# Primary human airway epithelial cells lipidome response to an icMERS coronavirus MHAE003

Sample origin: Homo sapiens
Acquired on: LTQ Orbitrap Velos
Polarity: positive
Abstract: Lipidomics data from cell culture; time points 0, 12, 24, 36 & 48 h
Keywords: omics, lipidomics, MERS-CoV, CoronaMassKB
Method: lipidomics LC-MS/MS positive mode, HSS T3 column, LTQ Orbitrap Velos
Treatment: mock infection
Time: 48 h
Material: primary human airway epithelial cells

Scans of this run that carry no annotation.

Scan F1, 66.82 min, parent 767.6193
>25% | 711.793 748.996 749.909
<25% | 539.581 636.915 693.972 707.940 709.889 711.067 750.817

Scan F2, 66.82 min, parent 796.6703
>25% | 655.934 778.960
<25% | 680.062 709.748 740.857 751.945 763.736 764.979 778.098 779.911

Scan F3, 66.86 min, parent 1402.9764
>25% | 703.939 718.986 824.602 826.884 854.794 933.280 1026.356 1149.881 1343.745 1386.707

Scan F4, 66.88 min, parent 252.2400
>25% | 140.149 153.191
<25% | 154.084

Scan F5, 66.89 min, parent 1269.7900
>25% | 666.672 667.744 681.807 682.693 683.754 708.769 709.774 1107.367 1251.373 1252.494

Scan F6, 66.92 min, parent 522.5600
>25% | 504.742

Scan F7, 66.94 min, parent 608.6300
>25% | 590.856 591.803
<25% | 552.642 562.881 573.847 576.836 578.810 589.865

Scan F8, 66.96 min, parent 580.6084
>25% | 519.812 561.791 562.789 563.877
<25% | 311.377 338.665 481.765 522.663 545.792 550.824

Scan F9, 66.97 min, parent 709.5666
>25% | 597.443 653.505
<25% | 709.567

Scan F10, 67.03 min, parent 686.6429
>25% | 667.917 668.946 669.900
<25% | 429.291 430.334 431.324 627.855 628.950 651.942 655.033

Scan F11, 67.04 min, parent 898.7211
>25% | 184.148 880.138 881.107
<25% | 615.893 616.751 642.809 713.975 839.121 841.133 881.996

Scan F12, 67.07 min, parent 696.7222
>25% | 468.651 678.940
<25% | 438.652 469.350 482.684 650.896 661.899 662.926 677.943 679.842

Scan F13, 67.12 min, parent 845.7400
>25% | 184.203 660.854 828.046
<25% | 185.190 704.940 827.205

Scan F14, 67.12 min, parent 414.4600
>25% | 283.319 285.334 300.326 301.329 302.332 414.457
<25% | 282.315 284.325 286.337

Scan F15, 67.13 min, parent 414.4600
>25% | 282.485 283.475 284.432 285.468 300.468 301.439
<25% | 302.489 369.583

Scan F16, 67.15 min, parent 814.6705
>25% | 364.384 392.407 423.514 796.947
<25% | 184.120 390.425 393.020 629.749 796.099

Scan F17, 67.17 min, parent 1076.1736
>25% | 538.591
<25% | 524.576 552.607

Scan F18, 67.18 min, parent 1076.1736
>25% | 538.758
<25% | 524.783 525.758 539.568 551.795 552.795

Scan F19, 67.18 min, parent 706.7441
>25% | 184.073 706.747
<25% | 688.685

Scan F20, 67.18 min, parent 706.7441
>25% | 648.893 687.925 688.904 689.868
<25% | 184.076 438.529 646.865 650.785 670.938

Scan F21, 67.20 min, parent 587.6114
>25% | 569.797
<25% | 149.176 167.208 527.607 529.718 530.732 531.597 551.876 568.803 570.687

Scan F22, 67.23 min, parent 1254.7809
>25% | 325.313 429.456 561.552 653.829 668.807 795.801 925.958 1004.076 1081.997 1237.529

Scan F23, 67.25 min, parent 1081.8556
>25% | 1049.215 1050.268 1063.250 1064.320
<25% | 505.664 520.561 603.837 604.764 1022.436 1024.282

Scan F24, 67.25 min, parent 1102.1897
>25% | 296.331 550.592 552.607
<25% | 294.315 473.351 501.382 515.399 532.576 538.592 564.602

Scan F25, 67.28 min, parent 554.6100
>25% | 535.943
<25% | 536.986

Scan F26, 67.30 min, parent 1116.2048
>25% | 552.607 564.607
<25% | 296.331 308.330 487.365 529.411 532.353 553.607 680.717 982.094

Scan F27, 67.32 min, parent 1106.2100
>25% | 552.607 553.610 554.614

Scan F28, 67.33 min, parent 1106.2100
>25% | 552.868 553.864 554.818

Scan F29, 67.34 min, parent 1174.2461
>25% | 267.268 323.330 552.606 622.698
<25% | 200.144 295.292 296.332 563.391 622.637 1023.112

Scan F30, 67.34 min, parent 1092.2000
>25% | 538.591 539.595 540.598 552.607 553.610 554.614
<25% | 296.331

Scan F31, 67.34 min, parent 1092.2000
>25% | 538.848 539.825 540.854 552.863 553.832 554.792

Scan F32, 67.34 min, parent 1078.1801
>25% | 296.331 524.576 525.580 526.583 552.607 553.611 554.614
<25% | 268.300 269.303 297.334

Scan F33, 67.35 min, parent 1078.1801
>25% | 524.795 525.775 526.740 552.813 553.783 554.775

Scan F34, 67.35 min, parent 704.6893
>25% | 686.966
<25% | 686.117 687.987

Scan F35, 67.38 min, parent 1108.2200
>25% | 553.611 554.614 555.618
<25% | 552.607 556.620

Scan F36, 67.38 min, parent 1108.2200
>25% | 553.815 554.815 555.807
<25% | 552.828 556.790

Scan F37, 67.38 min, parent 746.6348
>25% | 552.808
<25% | 184.130 605.744 728.024 728.948

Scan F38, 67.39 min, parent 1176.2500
>25% | 622.893 623.909 624.889
<25% | 552.906 553.832 554.807 625.596

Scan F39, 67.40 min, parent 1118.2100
>25% | 552.819 565.850 566.854
<25% | 532.574 533.568 553.796 554.937 557.731 564.848 1086.222

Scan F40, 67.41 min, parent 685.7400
>25% | 553.611 554.614
<25% | 132.138 133.141 552.608

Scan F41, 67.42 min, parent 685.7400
>25% | 553.817 554.780
<25% | 552.906 555.428

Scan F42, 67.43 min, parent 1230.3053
>25% | 679.978 680.969
<25% | 552.823 678.976

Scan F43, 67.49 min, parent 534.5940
>25% | 296.577

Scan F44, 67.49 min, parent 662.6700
>25% | 264.269 265.272 266.275
<25% | 252.268 253.272 282.279 283.283 284.285 292.300 293.303

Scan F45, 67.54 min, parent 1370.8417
>25% | 668.731 742.925 768.939 784.085 786.705 819.089 823.745 849.703 1352.522 1353.405

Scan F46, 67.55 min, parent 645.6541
>25% | 627.885
<25% | 393.449 449.682 477.585 491.574 505.697 519.761 547.733 561.692 609.878

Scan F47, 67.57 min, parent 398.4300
>25% | 300.326 328.357
<25% | 398.435

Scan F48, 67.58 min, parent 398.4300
>25% | 301.142 329.158

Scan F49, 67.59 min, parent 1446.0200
>25% | 853.638 869.824 871.762
<25% | 773.998 841.529 867.743 870.889 966.026 1022.085 1178.139

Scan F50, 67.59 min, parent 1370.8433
>25% | 691.744 768.881 785.656 796.855 812.027 1252.384 1253.382 1312.583 1313.636 1355.347

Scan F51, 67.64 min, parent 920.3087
>25% | 149.045 221.084 225.043 239.095 281.051 295.103 299.061
<25% | 167.055 355.070 369.121

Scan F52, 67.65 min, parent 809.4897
>25% | 340.154 417.652 792.023 792.705
<25% | 436.285 749.684 750.823 753.838 791.076

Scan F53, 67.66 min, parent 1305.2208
>25% | 552.883 604.745 700.817 728.812 754.080 1120.541 1287.366 1300.217
<25% | 718.789 1066.979

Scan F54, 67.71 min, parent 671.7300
>25% | 553.611 554.614
<25% | 109.101 118.123 123.117 552.606

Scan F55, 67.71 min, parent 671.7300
>25% | 553.865 554.828
<25% | 552.857 555.559 653.915

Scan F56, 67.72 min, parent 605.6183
>25% | 547.801 555.736 586.880 587.825
<25% | 520.762 548.778 549.768 569.842 573.827 588.799

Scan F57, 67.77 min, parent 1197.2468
>25% | 567.675 584.645 593.451 594.600 603.755 610.732 612.755 636.635 645.945 1179.435

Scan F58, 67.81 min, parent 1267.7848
>25% | 325.277 429.498 655.679 663.719 664.650 665.707 691.707 1002.079 1249.336 1250.273

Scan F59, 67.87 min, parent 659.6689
>25% | 95.086 97.101 109.101 111.117 113.060 123.117 137.132 151.148 659.678
<25% | 155.107

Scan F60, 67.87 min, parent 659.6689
>25% | 641.896
<25% | 295.369 435.652 477.718 533.738 575.725 601.828 603.863 623.883 641.281

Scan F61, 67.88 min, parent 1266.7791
>25% | 533.565 663.784 664.717 679.717 680.742 714.969 1015.960 1094.225 1248.130 1249.461

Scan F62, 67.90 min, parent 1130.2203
>25% | 552.607 578.622
<25% | 254.814 501.384 543.430 789.617

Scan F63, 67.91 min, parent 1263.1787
>25% | 553.900 653.627 713.065 1246.303
<25% | 552.880 607.746 659.739 661.782 679.725 1234.395

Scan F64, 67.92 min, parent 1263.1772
>25% | 552.925 631.532 650.764 658.745 676.704 702.842 711.050 712.118 1233.154 1245.291

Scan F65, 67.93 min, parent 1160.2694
>25% | 296.331 300.325 552.607 608.668
<25% | 352.392 356.389 553.608 557.444 590.650 607.658

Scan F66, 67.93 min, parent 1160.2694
>25% | 552.839 608.919
<25% | 553.891 606.897 607.927

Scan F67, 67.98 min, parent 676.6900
>25% | 658.902 659.880
<25% | 618.881 620.880 640.853 641.957 644.815 646.936 648.986 657.903

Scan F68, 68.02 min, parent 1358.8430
>25% | 325.271 429.362 483.569 533.533 561.559 1030.988 1108.945 1187.076 1341.494 1342.435

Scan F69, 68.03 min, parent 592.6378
>25% | 494.694 574.801 575.766
<25% | 562.859 573.815

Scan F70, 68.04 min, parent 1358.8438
>25% | 325.280 429.450 533.356 665.657 795.808 798.863 1107.965 1186.200 1340.388 1341.500

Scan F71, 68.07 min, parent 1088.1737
>25% | 501.592 502.659 503.583 504.561 536.789 552.808 1070.230
<25% | 527.655 529.671 948.134

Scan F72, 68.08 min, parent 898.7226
>25% | 184.148 615.870 880.109 881.110
<25% | 476.563 613.811 614.830 616.912 713.878 785.948

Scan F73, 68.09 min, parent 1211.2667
>25% | 608.702 622.742 623.694 624.685 649.689 650.650 1179.196 1193.436
<25% | 625.693 1151.482

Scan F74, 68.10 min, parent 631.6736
>25% | 599.929 613.841
<25% | 151.194 435.660 518.814 573.813 575.795 595.799 612.937 614.832

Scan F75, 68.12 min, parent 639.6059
>25% | 173.127 201.200 621.848
<25% | 145.097 158.146 219.212 243.268 604.846 620.833 622.847

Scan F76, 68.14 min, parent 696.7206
>25% | 678.946
<25% | 468.677 578.892 579.913 638.906 660.942 661.919 662.918 677.979 679.900

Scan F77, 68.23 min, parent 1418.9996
>25% | 815.051 828.961 843.418 844.650 858.245 870.948 1358.518 1400.616 1401.585 1406.933

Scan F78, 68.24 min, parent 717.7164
>25% | 661.820 699.922
<25% | 660.855 682.010 698.946 700.873

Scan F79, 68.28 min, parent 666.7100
>25% | 631.878 648.902 649.842
<25% | 203.217 594.867 595.864 606.914 610.740 630.863 648.042

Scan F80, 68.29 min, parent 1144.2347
>25% | 552.830 557.594 592.804
<25% | 487.488 532.512 533.476 541.549 566.854 578.832 1126.270

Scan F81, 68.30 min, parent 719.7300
>25% | 662.837 663.822 700.972 701.939
<25% | 578.709 659.856 661.869 683.895 687.931 702.900

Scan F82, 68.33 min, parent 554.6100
>25% | 296.331 297.335 554.615
<25% | 298.338 300.326 301.330 535.601 536.605

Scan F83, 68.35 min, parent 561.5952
>25% | 543.768
<25% | 123.147 165.183 421.695 449.658 477.715 491.765 505.708 525.669 542.734

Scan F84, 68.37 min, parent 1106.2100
>25% | 552.607 553.611 554.614
<25% | 296.332

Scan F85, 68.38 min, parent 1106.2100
>25% | 552.831 553.792 554.765

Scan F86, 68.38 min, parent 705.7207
>25% | 686.972 687.924
<25% | 184.099 550.794 579.643 645.992 647.876 669.881 678.027 688.898

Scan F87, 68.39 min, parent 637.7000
>25% | 637.709
<25% | 314.343 352.394 353.394 370.404 371.405 380.427 581.607 618.689 619.655

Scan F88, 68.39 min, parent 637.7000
>25% | 619.898
<25% | 581.563 602.872 607.897 618.953 620.850

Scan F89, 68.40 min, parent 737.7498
>25% | 681.754 719.915
<25% | 606.985 679.864 701.909 702.939 718.899 720.891

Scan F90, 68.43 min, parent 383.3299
>25% | 365.421
<25% | 81.065 95.127 107.128 163.194 225.236 243.307 327.249 366.404

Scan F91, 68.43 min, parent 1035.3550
>25% | 473.684 1017.268 1018.227
<25% | 553.871 613.879 673.904 696.950 977.024 1001.260 1002.233

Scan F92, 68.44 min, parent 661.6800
>25% | 605.736 643.857
<25% | 603.824 604.821 625.851 642.842 645.040

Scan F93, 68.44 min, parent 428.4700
>25% | 339.381 340.385 357.391 358.395 428.473
<25% | 338.378 341.395 342.400 356.388 384.446

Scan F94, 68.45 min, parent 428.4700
>25% | 326.678 383.718 384.675

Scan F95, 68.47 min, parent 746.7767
>25% | 552.836 605.762 729.005
<25% | 184.130 688.856 690.955 711.013 715.020 729.887

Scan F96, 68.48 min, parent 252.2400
>25% | 138.141

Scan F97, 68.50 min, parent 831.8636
>25% | 184.217 690.973 814.111
<25% | 646.932 771.953 774.012 775.750 800.169 813.362 815.118

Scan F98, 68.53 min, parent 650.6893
>25% | 592.638 632.668
<25% | 109.101 295.299 310.347 323.330 328.356 356.388 450.505 478.531

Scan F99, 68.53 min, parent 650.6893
>25% | 592.882 632.936
<25% | 633.989

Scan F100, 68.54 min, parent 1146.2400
>25% | 532.608 533.557 552.834 561.717 594.949 1114.264
<25% | 559.742 580.984 585.737 1128.310
